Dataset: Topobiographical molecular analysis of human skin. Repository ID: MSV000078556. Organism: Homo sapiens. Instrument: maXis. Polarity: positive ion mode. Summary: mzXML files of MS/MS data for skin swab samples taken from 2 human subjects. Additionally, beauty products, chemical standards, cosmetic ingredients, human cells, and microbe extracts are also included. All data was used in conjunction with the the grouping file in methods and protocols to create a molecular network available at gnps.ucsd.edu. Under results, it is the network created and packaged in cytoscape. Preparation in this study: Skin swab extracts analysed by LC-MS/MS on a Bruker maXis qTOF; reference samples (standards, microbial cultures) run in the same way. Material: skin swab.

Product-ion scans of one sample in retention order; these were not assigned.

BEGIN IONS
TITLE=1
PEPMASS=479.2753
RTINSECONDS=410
102.068 9
103.073 9
133.086 13
141.115 10
161.007 9
177.116 10
199.024 9
251.178 9
269.221 9
275.204 9
276.998 9
283.174 36
317.182 10
378.328 11
378.988 10
399.304 100
400.307 42
465.375 84
END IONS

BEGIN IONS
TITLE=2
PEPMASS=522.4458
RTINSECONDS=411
117.091 11
121.102 8
133.086 9
145.121 100
146.122 15
175.134 12
177.110 23
186.126 10
217.178 20
229.154 9
233.172 11
289.238 21
311.296 10
315.285 9
327.199 19
361.299 9
509.404 57
519.325 9
END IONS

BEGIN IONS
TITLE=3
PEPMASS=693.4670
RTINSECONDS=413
133.085 100
146.095 54
155.064 54
155.097 81
164.104 52
229.817 54
254.140 56
302.191 59
317.703 48
330.205 52
331.197 56
365.141 76
404.263 48
409.280 59
416.231 52
450.219 57
525.834 54
687.788 52
END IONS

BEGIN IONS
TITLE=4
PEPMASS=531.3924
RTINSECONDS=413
101.060 9
102.064 9
112.084 8
141.115 9
147.115 7
162.899 8
221.131 8
292.132 9
329.209 13
380.208 10
392.140 8
422.366 8
432.167 8
511.406 10
512.349 12
528.436 13
529.346 11
531.388 100
END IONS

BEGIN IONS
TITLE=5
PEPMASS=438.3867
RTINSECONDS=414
113.128 12
130.047 6
133.086 29
147.105 7
171.175 11
176.074 6
177.113 9
183.212 10
221.132 16
223.156 6
239.148 100
240.150 8
353.168 6
377.314 6
405.371 6
421.353 75
422.354 37
438.384 6
END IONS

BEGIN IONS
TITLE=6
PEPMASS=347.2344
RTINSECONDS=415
133.084 9
151.095 50
155.031 11
174.090 10
175.088 10
178.114 10
203.108 28
214.158 11
227.097 9
233.174 11
271.127 9
289.129 12
303.184 9
309.206 9
310.140 11
331.260 13
333.189 11
333.299 100
END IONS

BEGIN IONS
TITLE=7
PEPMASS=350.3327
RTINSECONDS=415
91.056 7
117.070 9
127.151 8
133.085 12
141.162 11
151.096 100
152.100 14
177.076 7
183.212 8
206.126 8
235.121 7
251.235 7
293.207 8
330.223 7
333.299 25
334.307 18
347.727 11
348.720 10
END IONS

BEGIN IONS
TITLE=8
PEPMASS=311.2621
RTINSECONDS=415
135.043 58
161.091 71
168.981 87
178.161 87
251.250 100
288.052 79
289.150 87
309.125 58
END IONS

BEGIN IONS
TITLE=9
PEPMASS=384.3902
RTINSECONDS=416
135.099 5
135.115 6
139.965 5
143.082 5
213.077 6
322.076 6
323.262 6
324.318 5
336.366 5
365.213 7
366.217 7
366.373 100
367.375 21
368.376 6
END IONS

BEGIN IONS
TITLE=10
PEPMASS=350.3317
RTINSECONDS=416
133.088 9
140.999 11
149.121 9
151.095 100
152.099 15
154.105 8
197.085 9
216.963 10
237.901 9
251.150 9
287.085 13
318.199 9
331.263 14
333.297 59
334.303 13
347.729 19
348.229 13
348.290 9
END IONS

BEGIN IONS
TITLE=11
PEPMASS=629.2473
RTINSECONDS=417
102.066 86
133.089 53
144.080 55
168.107 86
190.121 100
221.137 84
232.134 55
235.790 67
235.814 53
254.156 53
265.167 53
339.211 53
409.126 57
426.040 51
461.336 51
481.267 73
493.318 57
508.603 51
END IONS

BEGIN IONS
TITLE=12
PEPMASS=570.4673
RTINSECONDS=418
133.086 8
173.156 6
177.115 23
183.212 6
209.082 5
265.169 9
271.259 11
272.265 5
315.289 17
371.225 22
372.231 5
487.356 21
488.361 20
489.374 5
509.401 6
553.430 100
554.434 30
568.388 5
END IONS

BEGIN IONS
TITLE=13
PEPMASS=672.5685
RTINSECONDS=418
115.112 24
117.091 12
133.085 13
168.109 8
173.153 100
174.155 15
175.131 9
221.138 10
231.195 54
232.201 7
233.172 24
289.235 27
291.215 7
311.253 10
349.256 8
655.498 44
656.503 14
657.519 7
END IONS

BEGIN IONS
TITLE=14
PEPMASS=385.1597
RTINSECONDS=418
95.085 7
99.083 8
116.986 9
127.112 9
152.981 8
244.117 7
263.091 7
273.027 100
274.026 14
282.131 8
286.172 7
303.190 11
330.172 7
366.371 48
367.374 18
369.232 9
373.128 7
383.378 7
END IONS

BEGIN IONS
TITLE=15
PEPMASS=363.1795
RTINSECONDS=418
105.033 6
106.039 5
127.103 5
152.060 5
153.071 7
154.067 6
163.075 12
168.058 6
175.015 6
186.138 6
187.026 6
201.146 16
209.192 6
251.046 100
252.047 21
321.103 5
327.241 5
361.189 6
END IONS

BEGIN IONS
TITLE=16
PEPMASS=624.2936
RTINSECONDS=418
105.032 22
117.089 14
124.078 16
133.087 22
146.091 15
155.099 11
163.074 100
164.077 11
168.105 9
177.110 23
221.116 25
243.148 9
320.184 9
340.204 9
417.006 9
427.178 13
477.010 9
487.351 12
END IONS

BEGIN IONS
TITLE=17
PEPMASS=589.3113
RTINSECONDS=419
104.985 35
133.086 100
142.937 74
169.090 35
177.110 48
188.104 35
219.100 40
221.141 38
239.084 45
239.732 38
254.144 60
282.125 40
311.291 47
314.923 36
469.349 38
470.349 44
509.341 38
569.375 81
END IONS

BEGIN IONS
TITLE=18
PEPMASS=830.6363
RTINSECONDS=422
117.088 32
129.071 32
147.103 38
157.121 46
159.138 45
160.110 35
177.111 86
215.164 45
221.139 37
247.064 34
261.147 32
298.731 35
386.398 100
387.242 34
399.663 37
485.287 32
598.357 32
774.418 38
END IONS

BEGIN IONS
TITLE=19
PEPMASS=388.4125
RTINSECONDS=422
350.377 4
368.388 80
369.391 23
386.399 100
END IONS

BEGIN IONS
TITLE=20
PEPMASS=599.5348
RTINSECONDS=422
109.101 7
111.080 7
112.088 7
133.090 12
173.155 7
177.108 8
207.788 8
209.114 7
210.121 8
287.179 7
292.139 7
311.255 100
311.299 10
312.205 8
312.261 23
313.261 7
333.181 7
446.326 7
END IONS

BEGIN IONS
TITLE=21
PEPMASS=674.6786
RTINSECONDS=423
133.084 17
142.935 13
155.098 18
168.110 20
173.153 20
221.135 15
231.194 29
232.200 14
249.205 14
291.235 13
338.376 14
386.397 100
387.407 22
557.403 68
575.410 30
655.498 23
656.498 18
672.523 70
END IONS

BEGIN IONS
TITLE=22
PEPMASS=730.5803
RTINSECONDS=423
117.091 44
133.085 69
155.098 37
173.155 59
175.129 34
177.111 64
191.132 30
221.136 40
231.193 100
232.129 34
243.148 31
289.241 41
298.166 36
311.297 58
348.278 39
386.398 60
523.382 31
713.537 47
END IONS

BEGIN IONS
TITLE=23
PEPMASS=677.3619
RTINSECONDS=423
133.087 30
146.093 36
177.110 26
188.105 26
235.121 21
239.086 44
283.261 26
337.102 21
365.131 22
366.139 24
368.386 29
386.396 69
388.409 22
557.402 74
558.404 37
597.392 23
674.748 22
675.468 100
END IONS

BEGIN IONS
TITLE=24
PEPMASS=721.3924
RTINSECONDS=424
133.085 52
177.113 39
221.137 43
232.127 41
256.162 37
311.286 43
320.206 27
321.841 26
352.205 28
353.223 34
386.395 26
421.292 27
434.999 27
546.354 26
601.424 100
602.425 40
620.444 31
719.485 33
END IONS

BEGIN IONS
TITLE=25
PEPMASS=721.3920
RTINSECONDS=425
117.092 46
133.084 40
146.091 37
177.108 47
257.813 44
265.167 37
323.845 41
361.181 36
365.981 55
380.088 47
386.394 40
429.258 47
452.293 38
452.555 36
595.918 40
601.434 100
619.443 37
620.448 37
END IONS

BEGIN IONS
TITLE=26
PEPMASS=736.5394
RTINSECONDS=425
101.058 38
103.067 36
139.077 39
212.143 36
250.155 42
261.205 41
279.824 44
345.704 38
351.883 38
354.783 39
358.312 38
384.800 36
384.878 38
386.399 68
476.298 39
658.503 100
659.510 58
732.557 48
END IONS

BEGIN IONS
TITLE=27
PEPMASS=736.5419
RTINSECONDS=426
133.082 53
155.103 49
175.134 45
196.140 51
221.141 59
266.170 53
323.838 45
386.394 98
387.403 53
388.412 67
450.861 47
460.307 47
574.797 49
658.512 59
722.797 47
732.577 71
733.579 100
734.516 71
END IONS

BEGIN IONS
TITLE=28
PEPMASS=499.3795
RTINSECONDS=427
102.070 16
111.072 18
127.076 16
131.076 17
133.087 24
254.145 16
265.159 16
272.195 16
283.143 17
341.237 18
490.855 100
491.357 39
491.862 25
493.334 46
493.837 28
494.334 30
497.354 47
497.432 24
END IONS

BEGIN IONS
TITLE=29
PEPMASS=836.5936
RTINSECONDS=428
133.084 29
168.112 30
177.113 38
195.105 21
233.173 18
267.908 20
373.908 25
404.967 19
531.154 19
564.364 26
576.544 22
763.475 19
793.529 100
794.533 59
795.521 20
832.623 77
833.631 25
834.640 23
END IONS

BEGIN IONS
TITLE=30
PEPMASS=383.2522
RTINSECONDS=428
105.032 6
107.070 15
163.006 6
174.093 6
252.140 5
312.191 5
317.221 7
324.363 8
335.205 5
338.219 6
339.365 6
350.377 11
363.312 5
366.368 5
368.388 100
368.438 10
369.383 9
376.311 6
END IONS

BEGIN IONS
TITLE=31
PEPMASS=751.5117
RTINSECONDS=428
102.067 57
124.079 42
133.085 91
144.075 27
146.092 29
155.100 26
166.090 30
177.111 100
188.104 39
190.117 27
199.125 46
208.140 40
221.139 49
254.141 26
311.295 35
317.710 29
355.791 27
443.713 34
END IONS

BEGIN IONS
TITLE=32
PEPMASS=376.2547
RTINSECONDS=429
134.022 20
147.117 21
158.996 18
173.056 22
173.100 18
177.070 24
203.110 100
204.053 19
219.021 25
229.077 27
232.133 39
243.096 20
249.096 26
307.139 31
321.156 20
336.244 23
347.171 28
354.158 20
END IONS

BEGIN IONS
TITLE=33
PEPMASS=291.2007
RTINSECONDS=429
103.055 12
118.040 19
133.065 32
133.091 6
134.067 12
161.059 100
162.061 9
163.068 7
178.058 6
179.070 52
180.074 12
211.062 5
258.164 7
269.146 6
279.073 6
END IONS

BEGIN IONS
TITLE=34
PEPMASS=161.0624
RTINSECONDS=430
89.037 11
90.043 5
103.061 9
104.064 7
105.028 6
105.068 7
115.966 6
117.977 6
118.044 11
123.021 6
125.058 6
133.065 67
134.067 6
161.059 100
END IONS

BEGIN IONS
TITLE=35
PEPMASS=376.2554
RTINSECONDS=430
115.111 47
119.086 30
155.076 30
173.049 30
174.089 61
175.102 30
179.063 31
203.111 100
232.135 34
261.145 35
287.122 34
289.133 36
329.163 38
347.171 62
355.187 30
356.070 45
357.781 38
365.194 31
END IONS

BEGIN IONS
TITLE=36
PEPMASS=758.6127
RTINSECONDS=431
133.085 85
177.109 93
190.122 78
221.131 68
230.148 73
336.988 80
347.283 76
364.897 76
384.282 71
405.752 66
425.079 68
429.514 68
452.234 78
470.968 78
521.139 76
613.344 100
755.076 83
755.503 73
END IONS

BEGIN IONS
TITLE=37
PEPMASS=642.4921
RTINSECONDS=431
133.086 43
143.110 37
173.153 100
177.111 64
186.120 34
210.117 40
221.145 41
256.165 35
289.243 47
300.186 40
307.718 34
350.192 35
353.261 45
439.251 37
560.364 54
562.369 94
563.367 45
573.002 35
END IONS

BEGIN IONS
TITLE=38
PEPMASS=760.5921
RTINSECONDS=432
102.067 17
124.081 23
133.085 72
146.092 37
155.102 20
168.107 15
177.111 100
190.121 29
199.125 39
221.138 62
243.149 34
265.163 23
309.191 14
353.216 14
383.752 13
743.547 25
744.551 14
758.596 18
END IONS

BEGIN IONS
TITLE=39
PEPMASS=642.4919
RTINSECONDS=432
102.067 54
115.110 35
124.081 56
133.084 100
146.092 61
155.099 34
164.099 35
168.109 31
173.153 55
177.111 87
190.118 43
199.128 68
221.136 63
232.128 31
263.072 24
309.192 33
353.263 33
460.290 25
END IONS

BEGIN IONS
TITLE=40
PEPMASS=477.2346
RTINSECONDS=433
125.093 64
133.087 100
135.057 58
149.062 70
151.076 58
155.098 76
167.069 73
171.180 61
199.123 76
240.894 58
265.165 73
308.692 73
313.309 61
341.228 79
369.186 58
446.216 73
459.352 64
462.322 70
END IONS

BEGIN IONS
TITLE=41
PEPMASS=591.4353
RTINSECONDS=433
102.067 10
124.080 8
133.085 25
146.092 9
155.098 9
166.091 12
168.106 8
177.112 25
188.104 9
199.128 10
210.114 10
221.137 12
245.141 6
265.163 11
411.361 100
412.365 36
429.373 17
430.381 9
END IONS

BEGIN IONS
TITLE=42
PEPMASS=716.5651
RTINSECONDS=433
115.111 41
117.091 15
133.086 23
159.136 19
173.153 100
174.154 30
175.133 15
177.113 14
231.194 43
232.198 10
233.174 41
289.234 15
329.307 10
349.253 10
384.378 10
699.525 31
700.531 23
701.525 11
END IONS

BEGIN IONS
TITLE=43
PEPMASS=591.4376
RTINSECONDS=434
107.048 9
124.080 15
133.085 15
146.093 14
155.100 9
168.107 11
177.111 28
188.105 10
199.123 14
210.115 10
221.136 11
232.129 11
243.148 12
265.167 6
276.152 6
411.360 100
412.365 39
429.372 9
END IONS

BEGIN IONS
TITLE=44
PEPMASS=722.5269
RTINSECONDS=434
117.090 35
124.081 32
133.085 87
146.095 48
155.099 40
168.107 37
177.111 100
179.113 16
190.120 32
199.124 71
208.131 21
212.131 18
221.137 85
234.142 19
265.165 57
276.154 20
309.189 27
341.338 20
END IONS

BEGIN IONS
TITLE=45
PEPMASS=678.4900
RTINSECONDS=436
102.066 9
133.086 16
144.078 9
146.092 14
166.086 9
169.068 8
177.112 15
190.119 10
199.124 9
210.114 9
219.123 7
221.139 16
234.144 8
254.141 12
320.886 12
384.375 8
387.403 9
678.481 100
END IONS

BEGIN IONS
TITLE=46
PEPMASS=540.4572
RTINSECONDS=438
102.071 12
133.086 25
155.101 17
177.113 30
178.116 10
190.120 11
221.138 17
241.253 11
264.159 8
265.165 9
283.171 14
285.282 19
327.203 28
328.205 13
329.305 13
523.420 100
524.425 32
525.424 9
END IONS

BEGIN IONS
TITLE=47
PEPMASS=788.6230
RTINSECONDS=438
117.090 45
133.085 100
167.103 33
171.141 48
173.155 79
197.230 51
203.035 32
231.194 81
242.139 38
250.102 40
355.798 33
368.118 36
399.858 33
400.417 32
469.002 36
713.534 33
771.586 37
773.602 38
END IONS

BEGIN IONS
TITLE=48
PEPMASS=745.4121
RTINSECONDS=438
133.085 6
177.112 5
206.095 6
221.140 6
232.078 9
233.076 6
243.152 6
250.087 8
382.403 6
384.192 100
384.384 6
385.195 24
386.197 6
386.397 12
402.202 7
505.725 8
561.786 10
562.285 9
END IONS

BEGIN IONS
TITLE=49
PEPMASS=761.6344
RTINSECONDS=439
117.091 7
133.083 9
177.112 4
221.136 7
352.395 7
382.405 28
383.409 5
400.414 100
401.418 29
402.419 6
END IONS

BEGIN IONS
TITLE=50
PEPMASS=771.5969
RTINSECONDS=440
115.112 35
117.091 15
124.079 19
133.085 55
146.093 26
159.140 14
173.152 100
175.134 22
177.112 29
190.118 20
221.138 24
230.147 14
231.194 75
232.201 17
243.151 24
289.236 39
382.406 15
400.415 15
END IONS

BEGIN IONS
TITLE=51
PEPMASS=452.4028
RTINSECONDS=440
99.081 5
114.139 5
115.074 7
127.148 6
133.086 23
139.150 5
150.118 6
175.136 8
177.109 10
197.230 5
221.127 5
239.149 42
240.150 5
285.277 18
329.303 8
435.367 100
436.371 21
437.369 7
END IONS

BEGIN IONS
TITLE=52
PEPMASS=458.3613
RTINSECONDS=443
97.065 25
111.114 19
115.008 21
133.087 18
135.124 21
165.000 20
177.108 17
206.138 17
283.257 17
313.264 17
329.202 17
429.271 20
432.201 17
455.799 17
458.356 100
END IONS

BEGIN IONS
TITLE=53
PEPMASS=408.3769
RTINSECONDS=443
97.102 11
125.053 12
133.084 23
141.160 12
159.116 10
173.152 21
175.086 9
177.109 24
185.136 10
195.122 39
197.221 10
285.280 13
347.313 21
391.340 100
392.340 28
405.269 29
405.769 51
406.269 23
END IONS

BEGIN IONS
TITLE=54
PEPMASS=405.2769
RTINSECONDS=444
171.137 100
172.141 12
173.152 24
174.095 15
191.057 12
203.112 25
231.089 14
232.133 15
249.100 9
271.123 19
289.132 17
307.144 9
347.176 10
380.089 9
387.363 9
391.343 21
394.800 10
397.794 12
END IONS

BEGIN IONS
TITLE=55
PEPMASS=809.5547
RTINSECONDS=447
111.041 54
177.111 75
184.077 54
265.161 52
295.687 54
365.996 54
367.268 52
400.416 100
444.337 54
485.559 62
493.296 52
588.289 50
725.714 56
726.239 52
735.672 65
736.211 52
758.281 52
800.472 56
END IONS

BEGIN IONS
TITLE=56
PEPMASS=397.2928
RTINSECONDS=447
109.097 19
115.074 23
115.110 88
116.114 24
117.090 35
125.096 20
173.154 100
175.133 30
185.137 21
204.167 25
214.149 41
231.193 20
233.171 44
243.176 28
289.239 57
352.389 65
382.401 58
395.372 34
END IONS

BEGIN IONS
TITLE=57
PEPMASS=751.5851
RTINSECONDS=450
117.092 18
124.080 9
133.088 28
173.153 25
175.132 9
177.112 11
188.102 11
221.139 14
233.174 11
287.143 11
386.394 11
395.406 12
412.417 9
460.439 9
676.986 9
686.704 10
749.539 31
751.575 100
END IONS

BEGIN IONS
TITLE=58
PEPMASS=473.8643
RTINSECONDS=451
115.075 23
124.079 16
127.116 16
157.122 81
175.135 23
176.137 18
215.164 46
233.174 23
262.206 16
273.181 25
273.205 22
275.211 16
285.792 17
290.723 42
295.243 16
331.239 22
371.273 16
471.364 100
END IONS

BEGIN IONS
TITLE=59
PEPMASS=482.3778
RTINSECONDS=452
117.092 15
157.122 50
206.141 21
215.163 24
233.172 19
235.155 15
264.180 14
265.185 15
273.203 14
290.723 17
293.710 12
319.747 12
322.224 24
473.854 100
474.357 66
474.853 35
476.332 80
476.835 52
END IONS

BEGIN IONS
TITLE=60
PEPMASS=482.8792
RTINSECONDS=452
117.088 15
157.122 52
175.134 11
206.141 21
215.161 12
233.176 17
235.159 21
264.179 28
273.206 12
290.723 29
293.201 16
331.249 14
473.856 100
474.359 59
474.860 18
476.331 75
476.834 34
477.336 23
END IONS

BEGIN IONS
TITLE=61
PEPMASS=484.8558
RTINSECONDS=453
117.090 16
157.122 46
206.138 27
215.163 29
235.160 31
262.208 17
264.181 12
290.721 19
291.224 12
331.247 14
473.855 66
474.356 38
474.861 17
476.333 100
476.833 72
477.333 18
482.370 20
482.871 18
END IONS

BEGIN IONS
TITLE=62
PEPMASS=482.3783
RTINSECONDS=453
115.076 20
117.091 11
157.122 50
175.132 16
206.139 21
215.162 34
233.176 31
235.161 16
262.209 17
264.177 15
293.200 23
351.247 11
473.855 100
474.356 51
474.857 27
476.330 81
476.833 52
477.339 23
END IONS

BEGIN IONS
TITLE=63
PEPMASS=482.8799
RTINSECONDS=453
157.122 88
177.119 13
206.138 58
215.166 19
233.174 25
235.160 22
264.181 23
273.206 13
290.725 12
293.703 14
319.747 13
389.285 16
473.855 93
474.360 59
474.862 26
476.332 100
476.831 44
477.332 24
END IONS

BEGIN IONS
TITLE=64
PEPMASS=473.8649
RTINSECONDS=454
115.075 18
157.122 100
158.127 14
175.133 29
206.139 33
215.164 26
233.175 41
235.162 22
251.183 14
262.203 14
264.183 19
273.203 22
290.726 19
291.216 15
293.201 12
319.753 12
331.250 18
471.364 79
END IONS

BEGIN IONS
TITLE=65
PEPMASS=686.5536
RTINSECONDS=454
133.085 47
177.113 65
199.125 39
221.135 73
251.082 15
299.293 15
353.220 15
355.797 18
366.411 19
396.418 16
414.430 100
415.425 27
571.422 26
589.429 42
590.430 23
669.514 44
670.510 18
680.979 33
END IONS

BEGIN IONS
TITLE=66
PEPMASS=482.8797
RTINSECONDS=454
157.122 59
177.117 17
206.137 19
215.165 36
233.178 15
235.161 14
261.705 20
264.181 13
273.206 15
290.724 16
291.221 13
349.263 13
473.854 100
474.355 73
474.861 32
476.330 78
476.830 31
477.335 16
END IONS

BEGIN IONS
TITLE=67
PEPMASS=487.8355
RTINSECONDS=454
157.121 61
158.125 17
206.139 51
215.164 23
235.159 70
264.184 52
313.278 17
322.214 32
360.245 20
381.217 18
425.342 18
429.273 20
476.334 78
476.837 64
477.329 23
484.849 88
485.347 100
485.847 26
END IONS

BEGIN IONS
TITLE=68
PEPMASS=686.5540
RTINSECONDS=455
133.084 94
146.092 19
177.109 80
199.118 31
221.139 44
276.160 20
298.164 24
309.186 21
353.219 22
396.416 22
397.234 22
414.430 100
415.434 39
571.417 37
589.434 46
590.434 25
669.513 86
670.524 47
END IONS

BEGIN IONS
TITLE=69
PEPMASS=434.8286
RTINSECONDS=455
115.113 40
117.088 19
173.153 42
185.132 18
203.111 35
214.156 40
231.196 19
232.133 33
232.201 21
233.176 24
243.174 32
289.237 21
419.327 28
423.827 35
424.331 27
424.834 19
426.305 100
426.804 22
END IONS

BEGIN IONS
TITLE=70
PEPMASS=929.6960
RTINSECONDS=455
115.074 17
117.091 15
135.080 18
157.121 100
158.125 21
175.132 23
191.107 20
215.163 28
216.170 22
217.183 13
233.172 17
273.204 17
274.212 13
414.427 34
415.422 19
475.249 12
926.485 26
927.485 23
END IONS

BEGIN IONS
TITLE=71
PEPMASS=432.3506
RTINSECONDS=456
115.109 54
117.090 36
173.153 88
174.157 17
175.131 19
185.134 31
214.155 22
231.084 18
231.192 28
243.175 44
272.197 46
289.236 47
298.738 21
411.352 19
423.830 86
424.329 40
426.309 100
426.809 62
END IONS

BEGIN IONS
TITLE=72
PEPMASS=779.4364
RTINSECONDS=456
102.067 57
133.085 92
155.103 32
174.074 32
266.277 32
298.168 61
366.405 43
396.420 37
410.221 34
414.426 50
421.833 53
659.470 58
660.476 100
678.483 79
699.520 34
743.685 34
777.412 37
777.502 36
END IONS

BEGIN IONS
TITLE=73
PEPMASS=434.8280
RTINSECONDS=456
115.113 46
117.094 24
173.153 70
174.153 25
185.139 21
203.112 43
214.154 40
231.194 46
232.135 24
232.200 21
243.176 23
272.196 34
347.174 22
423.836 41
424.328 42
426.305 100
426.808 97
427.308 47
END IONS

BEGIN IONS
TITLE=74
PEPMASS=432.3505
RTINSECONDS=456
115.112 33
117.089 29
125.056 22
173.155 39
203.116 37
214.156 38
231.195 76
243.174 33
247.092 22
272.196 69
289.134 43
307.148 22
405.208 21
423.828 48
424.836 32
426.306 100
426.810 29
429.270 23
END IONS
